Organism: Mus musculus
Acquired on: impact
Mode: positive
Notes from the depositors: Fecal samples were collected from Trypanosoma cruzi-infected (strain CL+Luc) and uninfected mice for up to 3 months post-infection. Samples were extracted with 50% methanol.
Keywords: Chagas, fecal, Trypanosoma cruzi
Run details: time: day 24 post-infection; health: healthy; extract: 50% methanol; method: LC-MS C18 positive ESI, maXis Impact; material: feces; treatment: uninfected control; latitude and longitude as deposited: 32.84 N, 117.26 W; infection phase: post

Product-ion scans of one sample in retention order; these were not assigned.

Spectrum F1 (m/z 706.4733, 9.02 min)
87.0481|21
89.0651|15
115.0796|18
117.0961|37
133.0898|22
157.1268|25
175.1370|34
177.1153|18
184.0771|16
233.1780|17
623.3998|13
648.7726|20
649.1094|20
649.4381|16
670.4577|16
670.9575|13
703.4562|23
706.4717|100

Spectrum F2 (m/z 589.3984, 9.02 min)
115.0804|15
117.0955|49
133.0897|17
175.1374|38
233.1782|25
299.1436|68
300.1461|47
301.1557|49
313.2044|15
389.2507|31
447.2979|43
505.3331|25
563.3714|23
586.0551|88
586.3905|100
586.7261|61
587.0425|20
587.5543|14

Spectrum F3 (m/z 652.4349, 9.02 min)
87.0489|32
99.0831|25
103.0423|31
117.0952|70
133.0900|45
157.1263|26
175.1373|26
389.2578|27
447.2934|43
505.3369|26
590.4049|33
630.0787|57
630.4204|35
630.7520|42
649.4234|100
649.7468|84
650.0878|61
650.4219|34

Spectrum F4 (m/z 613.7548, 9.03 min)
115.0788|27
117.0958|58
133.0905|45
175.1364|48
233.1778|34
313.2011|36
331.2094|32
349.1882|33
389.2492|83
447.2912|82
505.3362|56
563.3779|54
581.3497|45
610.3967|41
610.7311|41
611.0674|33
611.3898|100
611.8920|47

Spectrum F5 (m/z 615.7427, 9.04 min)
117.0956|12
133.0888|5
157.1259|5
175.1359|9
233.1782|4
313.2010|7
331.2111|7
349.1857|7
389.2497|15
390.2572|4
407.2270|5
418.2558|4
447.2916|11
476.2984|5
505.3318|10
563.3738|9
581.3497|6
615.7406|100

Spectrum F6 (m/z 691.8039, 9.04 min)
99.0851|30
115.0800|33
117.0950|100
133.0890|38
157.1254|38
175.1373|57
177.1160|34
233.1774|39
331.2088|29
389.2573|36
447.2938|49
505.3359|51
563.3781|26
679.4595|31
688.4474|47
688.7786|54
689.1142|48
689.4557|30

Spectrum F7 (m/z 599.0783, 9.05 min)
117.0953|78
133.0892|35
175.1359|71
177.1169|43
233.1820|36
305.1577|47
313.2029|40
331.2133|40
389.2542|98
421.2397|40
447.2952|92
483.3029|45
505.3354|100
537.3282|42
563.3816|37
595.3624|74
596.0569|52
596.3945|68

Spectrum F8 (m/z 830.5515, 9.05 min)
117.0951|8
157.1064|4
157.1248|4
175.1362|6
186.1284|5
233.1776|5
389.2534|6
447.2961|5
505.3364|5
593.3494|3
651.3928|3
767.4789|5
825.5148|4
827.5677|7
827.9021|9
828.2354|6
828.5705|5
830.5497|100

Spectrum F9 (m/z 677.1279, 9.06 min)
89.0643|42
99.0854|71
115.0804|30
117.0944|100
133.0898|68
157.1249|39
175.1368|53
177.1167|73
233.1803|30
389.2543|36
435.2597|34
447.2931|37
477.3058|32
667.4279|34
673.9595|35
674.1083|83
674.4471|76
674.7759|50

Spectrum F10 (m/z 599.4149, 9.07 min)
115.0801|29
117.0958|79
133.0900|51
175.1380|39
233.1775|36
305.1596|52
313.2040|45
331.2122|41
363.2021|48
389.2530|100
421.2416|34
447.2956|92
505.3350|95
512.3308|34
537.3273|33
563.3781|45
595.3690|39
596.3782|30

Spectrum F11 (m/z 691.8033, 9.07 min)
99.0851|43
115.0796|37
117.0952|100
133.0906|87
157.1263|39
175.1372|72
177.1161|31
233.1776|46
331.2101|32
389.2512|45
447.2934|64
505.3358|45
563.3776|37
679.4583|33
688.1066|37
688.4448|61
688.7817|81
689.1175|43

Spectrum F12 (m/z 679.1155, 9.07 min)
87.0478|4
89.0640|5
99.0840|7
115.0780|5
117.0961|13
133.0899|11
157.1258|5
175.1347|6
233.1810|4
347.2063|4
389.2548|7
447.2927|5
505.3341|5
563.3763|6
676.0967|8
676.4256|8
677.4160|8
679.1148|100

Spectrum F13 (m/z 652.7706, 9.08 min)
99.0851|13
115.0795|8
117.0944|32
133.0911|13
175.1356|20
233.1787|12
313.2041|8
389.2536|15
447.2898|14
448.2997|8
505.3388|13
563.3782|13
621.4182|10
649.4266|80
649.7618|100
650.0950|50
650.4285|31
650.7687|9

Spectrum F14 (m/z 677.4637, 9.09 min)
87.0494|34
89.0638|60
99.0841|48
115.0800|55
117.0948|100
133.0899|98
175.1359|80
177.1152|39
233.1779|44
447.2954|78
505.3332|46
563.3773|42
667.4285|33
673.9475|40
674.1063|63
674.2048|36
674.4489|69
674.7802|33

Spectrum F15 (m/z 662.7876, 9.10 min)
87.0486|27
89.0638|31
99.0848|38
115.0777|43
117.0951|100
133.0897|58
144.0822|30
157.1249|37
175.1373|51
177.1173|38
391.2297|27
419.2607|31
447.2957|41
505.3325|42
563.3787|30
659.4280|77
659.7692|90
660.1026|51

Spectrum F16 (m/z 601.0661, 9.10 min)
117.0954|11
133.0912|5
175.1364|7
305.1603|5
331.2122|9
363.2029|4
367.2198|4
371.2427|5
389.2533|12
421.2477|4
447.2957|12
448.3004|5
483.3055|5
505.3378|7
512.3237|7
563.3793|8
595.3673|8
601.0670|100

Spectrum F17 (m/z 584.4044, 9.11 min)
115.0812|32
117.0952|60
133.0896|37
175.1376|57
233.1763|34
299.1416|89
301.1554|32
313.2000|43
331.2133|42
389.2538|89
403.2496|31
432.2722|33
447.2949|100
461.2969|36
505.3350|61
581.3856|42
582.3729|40
582.8752|33

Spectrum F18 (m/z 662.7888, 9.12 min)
87.0477|36
89.0647|71
99.0851|37
115.0788|61
117.0950|100
133.0906|69
157.1279|41
175.1359|88
177.1165|50
233.1768|46
389.2537|59
437.2366|35
447.2988|79
505.3352|65
563.3763|36
659.4330|54
659.7708|66
660.1078|37

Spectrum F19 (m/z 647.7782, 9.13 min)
89.0644|40
99.0847|30
115.0783|38
117.0952|50
133.0890|49
157.1268|27
175.1362|48
177.1152|31
233.1789|43
255.1629|25
389.2513|46
447.2909|53
505.3398|39
563.3796|33
621.4125|23
644.7551|100
645.0945|73
645.4264|52

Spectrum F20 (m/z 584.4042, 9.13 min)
117.0953|82
133.0928|31
299.1416|78
313.2029|42
331.2131|45
377.2148|44
389.2534|77
432.2767|29
433.2747|30
447.2971|100
493.2983|30
505.3313|73
563.3835|40
581.0444|61
581.3822|53
581.7132|43
582.3729|48
582.8757|36

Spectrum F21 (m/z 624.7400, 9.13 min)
87.0494|5
117.0957|9
133.0897|6
157.1088|5
175.1371|11
233.1801|5
331.2162|4
371.2429|6
389.2527|10
432.2548|5
447.2976|15
461.2757|5
505.3380|8
551.3007|5
563.3790|6
621.4205|10
622.0270|6
624.7389|100

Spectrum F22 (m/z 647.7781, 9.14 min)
89.0641|27
99.0851|31
115.0807|29
117.0950|100
133.0895|51
157.1274|41
175.1366|51
177.1161|37
233.1787|39
389.2531|49
393.2095|26
447.2948|65
505.3346|42
563.3761|48
621.4191|27
644.7573|63
645.0930|62
645.4189|32

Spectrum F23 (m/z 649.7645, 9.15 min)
87.0490|5
89.0641|4
117.0965|7
133.0906|8
157.1258|4
175.1376|7
233.1776|5
331.2124|5
389.2508|10
435.2613|4
447.2892|9
505.3372|8
563.3756|7
621.4185|6
646.7444|6
647.0774|4
647.4259|5
649.7648|100

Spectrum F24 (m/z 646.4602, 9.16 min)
89.0619|25
115.0788|32
117.0960|100
133.0892|31
175.1363|60
233.1756|35
313.2000|31
331.2138|33
389.2530|55
393.2105|29
447.2937|61
505.3376|56
563.3782|33
621.4189|46
643.1639|24
644.0833|43
644.4182|34
644.7580|74

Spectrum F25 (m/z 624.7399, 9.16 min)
103.0443|7
115.0786|7
117.0956|12
157.1270|7
175.1363|8
313.1969|5
331.2110|7
371.2404|7
389.2538|9
403.2370|7
432.2515|6
447.2929|10
448.2988|6
505.3340|15
563.3790|5
621.4197|13
622.0325|10
624.7381|100

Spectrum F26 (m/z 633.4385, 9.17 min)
87.0481|31
99.0855|33
115.0793|30
117.0953|100
133.0904|52
175.1364|69
177.1166|28
233.1765|31
313.2008|31
389.2499|56
447.2923|79
505.3357|65
563.3783|32
621.4164|32
630.0786|52
630.4132|60
630.7484|34
631.9079|26

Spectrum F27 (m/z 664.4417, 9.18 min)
87.0480|5
99.0853|5
115.0792|4
117.0952|11
133.0893|6
175.1374|8
233.1799|5
331.2144|4
389.2540|10
447.2935|13
462.2820|6
505.3365|13
553.3196|5
563.3741|9
607.3953|5
611.3589|5
621.4232|7
664.4383|100

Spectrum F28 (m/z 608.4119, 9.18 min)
87.0484|16
117.0967|27
157.1250|20
175.1376|32
313.2020|15
331.2092|12
389.2514|34
390.2654|14
447.2931|18
468.2867|15
497.3084|13
497.8092|12
505.3338|36
563.3738|16
605.4029|87
605.7349|100
606.0724|62
606.4036|34

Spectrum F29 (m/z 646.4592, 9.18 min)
87.0479|26
89.0649|27
117.0949|57
133.0905|31
157.1255|28
175.1367|48
233.1790|25
389.2531|63
393.2115|26
440.2699|27
447.2929|69
505.3347|57
563.3788|38
621.4161|32
625.3780|29
644.0841|100
644.4197|80
644.7563|73

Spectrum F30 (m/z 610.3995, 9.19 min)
87.0490|8
99.0857|6
108.0905|5
117.0945|13
175.1381|11
233.1742|5
313.2006|8
331.2104|5
389.2213|5
389.2518|8
391.1970|6
447.2951|13
448.2957|5
449.2369|4
468.2913|5
505.3343|10
563.3784|7
610.3972|100

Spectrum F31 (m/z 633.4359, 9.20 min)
99.0836|33
117.0941|80
133.0900|49
157.1255|38
175.1373|66
177.1165|34
233.1775|31
313.2023|32
331.2120|36
349.1869|37
389.2505|94
447.2938|100
505.3374|67
563.3767|67
581.3521|31
621.4141|58
630.0840|43
630.4146|45

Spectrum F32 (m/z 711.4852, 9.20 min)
89.0645|35
99.0849|76
115.0811|50
117.0949|95
133.0900|79
157.1269|40
175.1364|95
177.1163|58
233.1777|49
447.2914|27
477.3065|26
563.3793|32
695.4572|28
707.7957|38
708.1331|72
708.4644|100
708.8040|48
709.4703|31

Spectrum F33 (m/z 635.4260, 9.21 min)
99.0850|7
117.0954|20
133.0903|8
175.1367|12
233.1787|8
313.2006|10
331.2121|8
349.1868|9
371.2405|7
389.2502|14
390.2568|7
447.2927|26
476.3011|7
505.3338|19
563.3755|16
621.4128|13
632.4086|12
635.4229|100

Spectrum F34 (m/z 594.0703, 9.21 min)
115.0795|28
117.0935|47
157.1265|25
175.1336|22
331.2108|30
388.2341|23
389.2529|52
405.2126|31
417.2474|33
447.2948|72
503.3224|24
505.3289|35
521.2921|21
563.3781|32
590.7230|68
591.0625|100
591.3890|69
591.7300|35

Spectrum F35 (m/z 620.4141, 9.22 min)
99.0851|3
115.0801|4
117.0951|11
133.0882|6
157.1230|4
175.1372|10
305.1619|4
313.2010|4
331.2117|3
389.2522|11
425.2620|3
447.2948|11
454.2851|4
505.3347|6
563.3788|6
595.3671|4
618.0576|3
620.4133|100

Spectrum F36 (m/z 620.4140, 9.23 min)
99.0855|4
117.0951|13
133.0895|4
175.1366|9
233.1760|4
313.2001|5
331.2124|5
363.1989|5
371.2458|5
389.2533|11
425.2623|4
447.2945|12
454.2875|4
479.2816|4
505.3331|8
563.3772|6
595.3630|5
620.4132|100

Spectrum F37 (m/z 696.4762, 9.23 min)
87.0483|23
89.0647|30
115.0799|37
117.0957|61
133.0900|56
157.1263|35
175.1366|62
177.1170|29
233.1799|25
447.2894|25
505.3341|31
639.4045|25
681.4371|23
693.1159|29
693.4568|97
693.7884|100
694.1218|50
694.4549|32

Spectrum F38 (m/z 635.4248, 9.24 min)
117.0947|14
133.0898|9
157.1248|7
175.1363|10
233.1777|7
313.2047|9
331.2091|9
349.1859|7
389.2503|20
418.2554|8
447.2899|21
476.2950|10
505.3325|16
506.3341|7
563.3763|11
621.4161|15
632.4067|8
635.4235|100

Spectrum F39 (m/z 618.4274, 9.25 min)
117.0952|60
133.0909|35
157.1266|39
175.1367|78
177.1158|30
313.2021|36
331.2118|34
363.2015|31
389.2545|82
425.2656|30
447.2956|100
454.2870|32
505.3340|73
563.3806|66
595.3665|34
615.0677|44
615.4029|63
615.7375|34

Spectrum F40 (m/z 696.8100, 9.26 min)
87.0481|36
89.0645|35
99.0849|53
115.0799|46
117.0949|100
133.0896|49
157.1261|56
175.1365|81
177.1159|43
233.1772|37
389.2498|32
447.2882|44
505.3334|36
621.4156|31
679.4611|38
693.4551|56
693.7878|79
694.1270|38

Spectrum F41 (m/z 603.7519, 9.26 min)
87.0499|31
117.0944|89
133.0900|40
175.1373|52
313.1989|42
331.2123|36
377.2210|41
389.2513|84
403.2535|32
432.2722|33
435.2569|39
447.2949|100
490.3124|32
505.3384|60
563.3792|44
600.7256|30
601.0624|37
601.3920|42

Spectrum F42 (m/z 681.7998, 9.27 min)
87.0493|28
89.0645|34
99.0844|37
115.0794|34
117.0950|100
133.0904|64
157.1256|29
175.1370|61
177.1160|39
233.1792|39
419.2606|30
447.2882|29
505.3327|28
563.3724|29
678.4468|34
678.7819|76
679.1169|83
679.4489|78

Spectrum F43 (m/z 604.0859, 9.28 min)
99.0846|43
115.0790|28
117.0955|97
157.1259|41
175.1373|62
233.1788|30
313.2021|46
371.2405|34
389.2545|100
390.2550|27
435.2563|44
447.2931|87
448.2997|32
461.2923|55
461.7967|28
505.3377|80
563.3795|55
600.7245|44

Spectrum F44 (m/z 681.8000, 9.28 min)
87.0490|36
89.0643|55
99.0843|39
117.0951|93
133.0899|76
157.1270|71
175.1366|100
177.1179|36
233.1785|34
389.2506|45
447.2939|48
505.3341|39
563.3711|33
621.4233|37
678.4350|40
678.7833|71
679.1194|56
679.4500|90

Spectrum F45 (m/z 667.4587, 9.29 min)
87.0487|30
99.0845|17
115.0785|26
117.0950|53
133.0911|36
157.1253|33
175.1376|53
233.1775|26
391.2327|21
405.2491|24
447.2935|28
477.3051|18
535.3433|18
565.3564|18
664.1029|59
664.4391|100
664.7750|47
665.1067|35

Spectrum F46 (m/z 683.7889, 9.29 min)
87.0487|4
99.0850|5
115.0797|4
117.0948|8
133.0899|6
157.1250|4
166.0952|3
175.1373|7
177.1157|4
389.2510|6
447.2918|6
505.3331|6
563.3759|6
621.4124|4
628.7625|3
679.4612|4
681.4332|6
683.7867|100

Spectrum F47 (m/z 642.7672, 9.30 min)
99.0848|45
117.0955|73
133.0885|37
175.1363|51
313.2016|33
371.2437|31
377.1799|38
389.2538|62
447.2922|85
505.3357|58
563.3752|55
620.4109|34
621.4213|38
639.4231|71
639.7587|100
640.0936|52
640.4180|95
640.9130|61

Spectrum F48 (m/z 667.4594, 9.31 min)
87.0490|39
99.0852|31
117.0953|100
133.0902|37
175.1372|48
177.1165|24
233.1766|34
389.2501|31
393.2140|31
405.2459|22
447.2939|35
505.3343|24
563.3707|30
621.4159|24
664.1009|53
664.4443|72
664.7739|44
665.1081|24

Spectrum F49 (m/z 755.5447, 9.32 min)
99.0853|29
108.0901|21
115.0796|38
117.0950|100
157.1082|28
157.1259|36
175.1369|78
186.1275|40
233.1784|54
313.2024|28
331.2119|23
389.2532|79
447.2938|85
505.3371|80
563.3744|61
621.4196|52
679.4597|56
737.4996|43

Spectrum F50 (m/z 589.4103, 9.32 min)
117.0953|57
133.0897|30
175.1383|34
233.1801|26
313.2007|29
331.2142|31
389.2538|80
390.2602|22
391.2321|23
410.2568|25
447.2939|100
448.2992|27
505.3371|48
563.3767|42
565.3667|23
586.0537|39
586.3878|23
587.8887|28

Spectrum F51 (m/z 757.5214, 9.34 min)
99.0843|3
117.0951|9
157.1084|4
157.1242|3
175.1371|7
186.1280|4
233.1780|5
313.2018|3
331.2131|3
389.2539|7
447.2952|9
505.3373|9
506.3400|2
563.3777|7
621.4183|6
679.4601|6
737.5035|5
757.5217|100

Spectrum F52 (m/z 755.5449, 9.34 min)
99.0850|30
115.0800|32
117.0954|100
157.1078|25
157.1254|42
175.1371|93
186.1288|47
233.1792|56
313.2012|27
331.2098|26
389.2534|83
447.2951|97
505.3358|92
563.3792|75
621.4191|75
679.4610|57
680.4648|21
737.5013|43

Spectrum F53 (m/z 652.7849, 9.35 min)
99.0841|37
115.0799|31
117.0943|100
133.0894|51
175.1368|83
177.1165|36
233.1772|43
331.2067|32
389.2497|49
447.2969|80
505.3312|58
563.3726|66
621.4140|47
639.3912|34
649.4302|69
649.7639|94
650.1011|54
650.4233|31

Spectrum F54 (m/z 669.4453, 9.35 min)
87.0478|5
117.0952|13
133.0905|6
157.1250|5
175.1369|10
177.1182|5
233.1769|5
313.2033|5
389.2535|14
393.2094|6
411.2498|5
440.2705|5
447.2932|16
505.3380|10
556.3561|5
563.3789|10
621.4174|7
669.4433|100

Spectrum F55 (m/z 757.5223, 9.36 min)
117.0952|9
157.1081|4
157.1253|3
175.1365|7
186.1283|4
233.1786|4
313.2027|4
331.2117|4
389.2533|8
447.2954|12
448.2963|3
505.3351|10
563.3775|8
621.4179|7
622.4232|3
679.4609|7
737.5034|6
757.5212|100

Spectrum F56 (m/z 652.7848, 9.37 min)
99.0853|37
115.0794|29
117.0953|100
133.0907|58
175.1368|60
233.1787|31
313.2032|32
349.1868|35
389.2510|66
407.2316|33
447.2903|84
505.3316|70
563.3748|62
621.4172|51
639.3918|42
649.4277|54
649.7638|55
650.0977|31

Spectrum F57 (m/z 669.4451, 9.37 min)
87.0474|9
117.0950|17
133.0903|7
157.1269|5
175.1377|10
233.1776|5
313.2014|6
331.2092|5
389.2524|14
393.2133|10
440.2678|6
447.2956|15
469.2893|5
498.3131|5
505.3345|13
563.3777|10
621.4171|10
669.4445|100

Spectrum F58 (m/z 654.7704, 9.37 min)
99.0842|6
115.0791|6
117.0953|13
133.0898|8
175.1365|10
177.1149|5
233.1786|6
313.2017|6
349.1875|6
389.2468|14
447.2910|20
476.3001|6
505.3336|15
506.3355|5
563.3726|11
621.4118|10
639.3953|7
654.7704|100

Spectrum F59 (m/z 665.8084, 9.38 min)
87.0492|11
115.0798|12
117.0944|28
133.0896|14
157.1256|12
175.1367|19
233.1785|10
389.2523|19
393.2133|11
447.2946|20
505.3338|23
563.3788|18
621.4208|17
625.3788|12
663.2012|15
663.4344|100
663.7690|89
664.1022|72

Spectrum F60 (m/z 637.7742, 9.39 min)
99.0842|36
117.0953|100
133.0897|44
157.1257|31
175.1368|56
233.1787|28
389.2538|62
447.2954|65
505.3357|57
563.3774|42
595.3658|31
621.4217|42
634.7520|61
635.0895|52
635.4179|57
635.6642|73
635.7538|27
635.9130|50

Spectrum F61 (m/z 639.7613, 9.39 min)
99.0850|3
117.0953|8
133.0899|5
157.1270|4
175.1361|7
233.1774|4
331.2122|5
389.2531|9
447.2936|9
454.2869|4
483.3057|3
505.3372|8
563.3768|7
621.4186|5
637.4282|8
637.6820|7
637.9343|5
639.7602|100

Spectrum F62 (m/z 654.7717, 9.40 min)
99.0851|5
117.0950|15
133.0905|9
175.1366|7
233.1774|5
331.2089|7
349.1857|6
389.2507|15
407.2266|6
418.2558|6
447.2927|19
476.3011|6
505.3334|19
563.3737|14
581.3531|5
621.4180|9
639.3947|7
654.7701|100

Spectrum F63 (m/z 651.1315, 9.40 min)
117.0951|26
133.0909|14
175.1370|20
233.1786|16
313.2000|15
331.2099|15
349.1842|15
389.2506|30
447.2943|35
505.3311|28
563.3779|25
581.3519|13
621.4197|23
639.3926|13
648.6884|13
648.7574|100
649.0921|93
649.4269|55

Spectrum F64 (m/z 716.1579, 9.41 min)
87.0487|32
89.0652|32
99.0850|48
115.0794|24
117.0951|89
133.0900|75
144.0817|28
157.1259|35
175.1358|55
177.1152|29
233.1781|30
447.2915|26
565.3547|25
712.4615|42
712.8022|78
713.1389|100
713.4677|52
713.8084|37

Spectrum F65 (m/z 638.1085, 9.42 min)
117.0950|100
133.0904|39
157.1256|32
175.1371|64
233.1783|35
313.1997|38
331.2130|35
389.2535|84
421.2401|31
447.2950|96
505.3360|80
563.3761|53
595.3685|33
621.4221|51
634.7531|46
635.0864|44
635.4192|44
635.6630|37

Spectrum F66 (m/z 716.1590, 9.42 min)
87.0478|29
89.0648|26
99.0849|31
115.0801|35
117.0960|100
133.0901|55
157.1249|31
175.1366|45
177.1176|28
233.1785|28
389.2523|25
447.2941|24
505.3290|28
712.4694|47
712.7994|65
713.1382|77
713.4715|51
713.8035|26

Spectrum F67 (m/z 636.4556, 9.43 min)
99.0842|20
117.0948|43
133.0903|30
175.1365|38
233.1773|22
331.2128|20
363.2010|24
371.2424|20
389.2538|47
421.2433|21
447.2974|63
505.3352|52
563.3785|42
595.3647|21
621.4171|43
634.0818|97
634.4185|100
634.7518|74

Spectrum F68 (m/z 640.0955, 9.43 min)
117.0950|14
175.1374|11
233.1794|6
313.2018|6
331.2115|7
363.2046|6
389.2541|16
425.2656|8
447.2924|20
505.3367|12
541.3512|7
563.3779|10
595.3704|7
621.4155|8
637.4321|10
637.6864|9
637.9348|7
640.0961|100

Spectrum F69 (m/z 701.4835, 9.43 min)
87.0483|11
99.0852|11
115.0794|11
117.0949|24
133.0896|14
157.1267|14
175.1372|17
177.1172|10
233.1779|9
447.2899|9
563.3765|8
698.1293|22
698.4579|100
698.7946|25
698.9568|63
699.1233|9
699.4570|36
699.9612|13

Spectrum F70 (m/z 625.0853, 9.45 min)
117.0946|7
133.0909|3
157.1260|3
175.1362|5
233.1783|4
313.2023|5
371.2426|4
389.2534|9
403.2520|4
432.2712|4
435.2557|4
447.2944|12
461.2947|3
505.3351|10
563.3759|6
609.3817|3
621.4176|7
625.0854|100

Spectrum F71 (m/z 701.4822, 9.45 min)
99.0844|13
115.0794|15
117.0956|32
133.0901|20
157.1260|16
175.1367|25
177.1154|15
233.1796|13
389.2493|11
447.2924|18
505.3360|13
563.3787|14
698.1252|28
698.4559|100
698.7970|22
698.9539|62
699.4592|33
699.9650|13

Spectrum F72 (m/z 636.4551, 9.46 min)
115.0789|8
117.0955|21
133.0890|9
175.1370|12
313.1989|8
363.2003|7
380.2459|7
389.2531|14
447.2955|24
454.2866|8
505.3370|20
512.3270|7
563.3807|12
595.3707|7
621.4199|14
634.0828|78
634.4158|100
634.7516|62

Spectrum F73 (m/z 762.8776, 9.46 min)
99.0848|47
117.0950|100
175.1374|82
186.1277|46
233.1789|61
389.2529|58
409.2700|68
438.2897|70
447.2950|77
467.3109|80
496.3318|69
505.3370|79
525.3521|60
525.8566|43
563.3760|56
621.4166|65
679.4609|65
737.5020|67

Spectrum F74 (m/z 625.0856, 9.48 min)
117.0947|8
133.0902|4
175.1379|5
233.1786|3
313.2024|4
319.1756|3
389.2523|9
390.2579|3
432.2712|5
435.2588|4
447.2935|11
461.2906|3
490.3141|5
505.3352|8
563.3774|5
609.3801|4
621.4159|6
625.0845|100
